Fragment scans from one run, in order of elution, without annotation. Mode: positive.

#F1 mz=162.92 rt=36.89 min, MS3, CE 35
135.012 <9>
145.005 <100>

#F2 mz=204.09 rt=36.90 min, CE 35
95.963 <18>
113.930 <67>
126.012 <30>
137.925 <32>
143.974 <11>
150.006 <11>
155.994 <26>
167.962 <100>
186.023 <47>

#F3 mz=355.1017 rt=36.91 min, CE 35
162.969 <100>
320.168 <5>

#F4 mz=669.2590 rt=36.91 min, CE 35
293.058 <17>
309.030 <17>
432.998 <10>
507.040 <10>
545.473 <17>
549.033 <12>
554.321 <16>
556.315 <10>
578.494 <10>
579.228 <10>
607.193 <14>
609.814 <10>
632.852 <10>
641.143 <32>
645.684 <20>
649.688 <22>
651.294 <100>
655.579 <26>

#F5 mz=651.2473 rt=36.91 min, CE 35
190.952 <13>
261.058 <5>
291.023 <41>
322.166 <4>
326.850 <5>
452.524 <7>
471.451 <21>
474.398 <8>
489.174 <48>
510.475 <23>
594.820 <16>
607.090 <6>
615.317 <6>
621.070 <8>
623.407 <10>
632.999 <100>
633.713 <6>

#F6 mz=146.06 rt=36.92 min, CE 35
99.067 <18>
128.029 <100>
129.066 <7>

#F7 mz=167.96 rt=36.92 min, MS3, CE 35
98.915 <9>
109.896 <100>
122.063 <6>
126.109 <31>
127.003 <16>
137.911 <41>
149.950 <40>

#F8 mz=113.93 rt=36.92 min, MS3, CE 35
95.883 <100>

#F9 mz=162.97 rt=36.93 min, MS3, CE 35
135.099 <9>
144.996 <100>

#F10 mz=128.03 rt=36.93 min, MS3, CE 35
98.998 <88>
100.011 <100>

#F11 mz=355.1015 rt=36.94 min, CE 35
163.019 <100>
337.171 <4>

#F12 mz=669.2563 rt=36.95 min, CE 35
281.260 <25>
309.236 <48>
333.258 <28>
357.196 <29>
362.733 <17>
421.313 <21>
441.225 <68>
463.489 <53>
507.321 <17>
528.940 <45>
573.774 <30>
579.177 <26>
624.082 <41>
633.731 <72>
642.515 <38>
643.865 <100>
650.121 <19>
650.967 <80>

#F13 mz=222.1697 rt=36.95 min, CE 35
187.070 <6>
205.026 <100>

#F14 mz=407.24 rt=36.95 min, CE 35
323.299 <44>
371.198 <67>
389.259 <100>

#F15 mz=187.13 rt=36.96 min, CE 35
70.877 <5>
138.908 <10>
150.998 <61>
157.026 <72>
168.993 <100>

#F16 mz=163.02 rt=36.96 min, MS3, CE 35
135.001 <11>
144.966 <100>

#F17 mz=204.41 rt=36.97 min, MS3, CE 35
132.869 <39>
157.931 <63>
162.031 <34>
176.232 <31>
194.210 <100>

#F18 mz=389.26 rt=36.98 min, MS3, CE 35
245.069 <4>
323.254 <100>
353.133 <18>
371.224 <76>

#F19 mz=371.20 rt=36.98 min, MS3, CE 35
210.205 <5>
323.405 <67>
325.429 <4>
335.185 <11>
353.361 <100>

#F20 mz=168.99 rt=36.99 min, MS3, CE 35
70.789 <19>
80.932 <36>
107.089 <6>
113.075 <4>
123.080 <100>
125.173 <7>
138.801 <7>
151.089 <94>

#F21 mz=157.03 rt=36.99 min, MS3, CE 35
70.889 <9>
110.744 <10>
121.040 <6>
138.918 <100>

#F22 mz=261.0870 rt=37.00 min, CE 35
145.085 <9>
188.021 <33>
216.973 <100>
242.965 <6>

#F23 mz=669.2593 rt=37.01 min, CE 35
345.365 <20>
433.119 <37>
452.226 <14>
465.270 <11>
506.346 <28>
507.305 <58>
526.397 <20>
576.478 <16>
585.503 <37>
589.256 <23>
602.920 <24>
608.145 <23>
609.111 <16>
615.186 <15>
632.584 <81>
633.622 <33>
651.126 <100>
652.407 <10>

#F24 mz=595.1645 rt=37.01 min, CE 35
457.178 <36>
475.368 <9>
499.279 <7>
510.385 <4>
511.144 <16>
523.294 <8>
529.200 <19>
541.262 <8>
558.611 <6>
559.406 <17>
577.167 <100>

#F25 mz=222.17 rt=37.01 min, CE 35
187.043 <7>
204.878 <100>

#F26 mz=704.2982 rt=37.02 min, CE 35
489.199 <28>
521.301 <15>
526.528 <13>
542.477 <15>
570.236 <13>
589.313 <13>
604.750 <14>
622.173 <42>
642.383 <21>
647.182 <19>
650.230 <38>
650.900 <78>
659.863 <32>
668.575 <32>
669.261 <12>
684.152 <14>
685.768 <100>
686.399 <55>

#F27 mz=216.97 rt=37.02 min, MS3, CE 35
143.985 <27>
145.076 <100>
171.176 <10>

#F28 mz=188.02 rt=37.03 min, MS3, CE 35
141.962 <9>
170.037 <100>

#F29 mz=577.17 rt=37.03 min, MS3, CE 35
439.211 <14>
457.055 <100>
481.234 <58>
499.156 <9>
510.374 <19>
511.420 <24>
523.045 <51>
529.285 <54>
541.271 <88>
559.240 <100>

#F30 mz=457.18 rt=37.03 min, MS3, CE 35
379.233 <26>
409.180 <100>
421.371 <20>
439.184 <8>

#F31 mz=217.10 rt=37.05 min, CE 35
143.980 <100>
171.015 <22>
173.086 <17>
187.977 <6>
199.108 <5>

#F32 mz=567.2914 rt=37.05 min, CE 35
217.077 <100>
297.131 <41>
326.764 <10>
374.829 <27>
383.310 <10>
388.266 <27>
405.204 <52>
407.247 <16>
414.226 <15>
446.987 <16>
523.595 <8>
536.580 <79>
549.823 <93>
550.642 <47>

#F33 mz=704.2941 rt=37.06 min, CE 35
459.881 <17>
489.367 <9>
506.379 <11>
522.500 <10>
540.385 <22>
542.282 <11>
574.305 <9>
575.228 <9>
613.372 <12>
624.669 <10>
651.299 <43>
661.811 <11>
667.917 <39>
668.667 <42>
686.086 <100>
686.702 <16>
691.879 <26>
694.945 <27>

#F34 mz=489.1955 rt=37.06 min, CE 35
165.105 <14>
183.129 <14>
201.189 <6>
213.189 <4>
290.930 <26>
309.083 <48>
327.092 <63>
345.204 <52>
379.213 <5>
429.857 <6>
435.327 <18>
438.392 <6>
453.227 <33>
471.214 <100>
476.998 <9>
480.289 <9>

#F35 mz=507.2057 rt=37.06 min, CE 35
217.088 <11>
308.944 <9>
327.229 <7>
345.188 <7>
425.266 <4>
471.201 <11>
488.214 <10>
489.172 <100>
490.395 <13>
497.781 <8>

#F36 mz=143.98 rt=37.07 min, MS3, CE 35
117.085 <87>
127.166 <100>

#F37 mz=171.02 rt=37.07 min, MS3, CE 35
143.989 <71>
154.007 <100>
156.148 <14>

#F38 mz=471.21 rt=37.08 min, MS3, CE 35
174.224 <18>
182.690 <10>
234.148 <13>
241.459 <31>
246.192 <28>
263.160 <37>
291.244 <35>
309.273 <72>
327.343 <76>
387.709 <11>
399.013 <17>
410.384 <41>
411.253 <23>
435.460 <38>
453.113 <100>

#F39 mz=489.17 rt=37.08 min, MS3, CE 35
162.898 <4>
182.171 <10>
291.003 <33>
309.350 <6>
327.131 <100>
344.669 <11>
353.869 <50>
402.234 <12>
416.298 <7>
423.673 <20>
453.152 <83>
471.235 <68>
471.976 <7>
479.639 <28>

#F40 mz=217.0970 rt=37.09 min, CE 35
143.985 <100>
171.131 <19>
173.000 <20>

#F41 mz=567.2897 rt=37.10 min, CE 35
170.933 <8>
189.109 <6>
217.108 <100>
236.978 <8>
296.813 <24>
314.941 <14>
316.061 <9>
332.868 <9>
351.011 <23>
387.183 <14>
405.327 <6>
486.352 <26>
521.277 <8>
523.378 <28>
549.051 <44>
550.292 <7>
554.767 <16>
558.339 <12>

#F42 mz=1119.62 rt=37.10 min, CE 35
1060.910 <9>
1075.429 <5>
1079.196 <5>
1084.352 <6>
1090.697 <5>
1093.888 <8>
1096.284 <18>
1099.187 <9>
1101.030 <8>
1102.035 <15>
1102.846 <15>
1104.127 <59>
1104.984 <95>
1105.632 <7>
1106.696 <87>
1107.391 <100>

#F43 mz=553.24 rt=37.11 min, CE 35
188.193 <5>
217.023 <100>
242.953 <14>
309.982 <9>
349.180 <16>
391.062 <9>
444.716 <14>
453.984 <14>
457.241 <20>
464.169 <5>
472.478 <4>
480.695 <5>
481.561 <14>
484.320 <7>
526.839 <5>
535.000 <54>
535.693 <6>
544.652 <14>

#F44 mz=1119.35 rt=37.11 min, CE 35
1061.064 <4>
1087.380 <11>
1089.354 <14>
1090.617 <18>
1092.477 <26>
1093.278 <5>
1093.961 <9>
1095.944 <22>
1096.788 <5>
1097.745 <11>
1101.704 <33>
1102.691 <32>
1103.521 <6>
1104.253 <98>
1105.133 <67>
1106.661 <81>
1107.513 <100>

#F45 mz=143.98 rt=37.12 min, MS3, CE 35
117.106 <100>

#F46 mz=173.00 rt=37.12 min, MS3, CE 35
129.100 <5>
132.088 <9>
156.076 <100>

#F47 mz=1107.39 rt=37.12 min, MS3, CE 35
1003.574 <34>
1039.901 <85>
1040.955 <28>
1052.596 <43>
1057.039 <13>
1061.225 <45>
1062.000 <36>
1072.169 <25>
1079.675 <36>
1085.520 <60>
1086.764 <100>
1088.479 <15>
1089.201 <52>
1091.750 <44>
1092.686 <55>
1094.167 <70>
1095.748 <24>
1096.791 <38>

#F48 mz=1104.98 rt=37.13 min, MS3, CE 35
421.996 <8>
1015.762 <35>
1029.003 <6>
1056.797 <54>
1058.187 <48>
1059.891 <27>
1062.404 <50>
1068.370 <52>
1069.760 <38>
1079.394 <60>
1084.802 <36>
1088.701 <100>
1089.454 <32>
1090.122 <59>
1091.185 <35>
1092.870 <30>

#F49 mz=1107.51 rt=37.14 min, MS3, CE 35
526.953 <5>
702.599 <8>
760.401 <5>
1071.425 <57>
1072.559 <79>
1090.191 <100>
1090.939 <83>
1092.722 <92>

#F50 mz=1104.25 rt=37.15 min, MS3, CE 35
647.348 <14>
1034.689 <57>
1063.404 <100>
1077.255 <17>
1078.045 <11>
1085.968 <18>

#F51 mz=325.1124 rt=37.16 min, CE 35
144.966 <11>
253.029 <6>
258.751 <13>
268.164 <44>
269.257 <26>
271.039 <19>
288.825 <100>
307.145 <13>

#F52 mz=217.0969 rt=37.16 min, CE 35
144.011 <100>
171.095 <22>
173.101 <18>

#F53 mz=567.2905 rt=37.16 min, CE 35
172.849 <5>
199.811 <8>
216.991 <100>
315.009 <6>
333.079 <24>
369.312 <7>
431.461 <5>
448.168 <4>
483.440 <5>
507.307 <9>
513.447 <6>
524.428 <12>
539.434 <15>
544.581 <12>
549.159 <52>

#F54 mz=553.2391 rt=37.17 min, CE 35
217.048 <100>
391.195 <7>
469.223 <5>
509.381 <9>
535.260 <17>
543.579 <4>

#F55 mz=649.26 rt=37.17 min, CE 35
217.068 <100>
238.118 <5>
415.307 <5>
487.323 <10>
560.775 <6>
565.417 <6>
605.289 <9>
630.654 <21>
631.528 <15>
639.906 <12>

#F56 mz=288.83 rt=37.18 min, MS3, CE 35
164.923 <42>
223.067 <24>
229.216 <100>
253.026 <47>
261.081 <28>
271.238 <21>

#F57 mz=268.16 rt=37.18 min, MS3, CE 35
212.130 <100>
252.199 <6>

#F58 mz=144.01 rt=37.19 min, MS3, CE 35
117.005 <56>
127.068 <100>

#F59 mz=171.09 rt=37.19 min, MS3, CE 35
142.080 <6>
144.064 <33>
153.959 <100>
155.956 <11>

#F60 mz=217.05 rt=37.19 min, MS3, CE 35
143.962 <100>
171.223 <15>
173.133 <20>
200.064 <5>

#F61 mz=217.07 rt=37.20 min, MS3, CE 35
144.002 <100>
171.125 <57>
173.132 <10>

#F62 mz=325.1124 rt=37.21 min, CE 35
144.886 <5>
162.895 <12>
246.968 <5>
252.944 <8>
258.235 <6>
258.972 <8>
268.164 <60>
269.178 <28>
271.000 <22>
288.090 <5>
288.848 <100>
307.141 <17>

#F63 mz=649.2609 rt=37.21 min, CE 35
217.020 <100>
603.038 <8>
607.446 <13>
613.576 <7>

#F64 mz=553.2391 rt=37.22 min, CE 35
217.139 <100>
535.302 <12>

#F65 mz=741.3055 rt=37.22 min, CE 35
217.143 <100>
272.767 <4>
290.908 <5>
327.322 <13>
345.296 <15>
405.082 <6>
453.262 <23>
471.213 <20>
489.071 <67>
506.965 <6>
579.046 <11>
651.192 <4>
698.662 <4>
705.327 <5>
714.032 <11>
715.300 <10>
720.657 <8>
723.188 <40>

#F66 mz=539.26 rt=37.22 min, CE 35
217.145 <100>
407.832 <6>
521.118 <7>
522.060 <6>

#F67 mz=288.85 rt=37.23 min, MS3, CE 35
126.928 <12>
169.012 <18>
196.641 <33>
210.949 <100>
223.041 <23>
237.855 <20>
252.997 <29>

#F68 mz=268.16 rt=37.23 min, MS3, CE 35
129.077 <11>
212.081 <100>
213.109 <4>
252.185 <10>

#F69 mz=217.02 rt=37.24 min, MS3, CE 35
144.105 <100>
171.068 <27>
173.119 <20>

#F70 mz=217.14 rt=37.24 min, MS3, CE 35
143.971 <100>
171.069 <29>
173.041 <24>
187.879 <4>

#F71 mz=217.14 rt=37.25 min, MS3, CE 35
144.119 <100>
146.016 <5>
171.237 <10>
173.071 <26>

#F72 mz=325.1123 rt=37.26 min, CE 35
144.912 <5>
162.911 <9>
252.901 <6>
258.890 <12>
268.207 <68>
269.250 <24>
270.995 <23>
288.841 <100>
307.082 <12>

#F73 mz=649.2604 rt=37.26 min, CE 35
217.049 <100>
487.284 <4>
630.514 <5>
631.387 <12>

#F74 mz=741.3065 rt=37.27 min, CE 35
217.113 <88>
309.238 <4>
327.066 <14>
345.126 <21>
417.250 <6>
422.988 <5>
453.109 <21>
471.168 <13>
489.208 <100>
507.229 <13>
561.253 <5>
578.627 <4>
615.554 <4>
633.031 <5>
668.508 <8>
697.253 <7>
722.596 <7>
723.306 <12>

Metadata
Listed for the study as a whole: food metagenome, blank sample
Instrument: LTQ-FT (Thermo Fisher Scientific)
Sample: food: Honey; organism: food metagenome
Dataset: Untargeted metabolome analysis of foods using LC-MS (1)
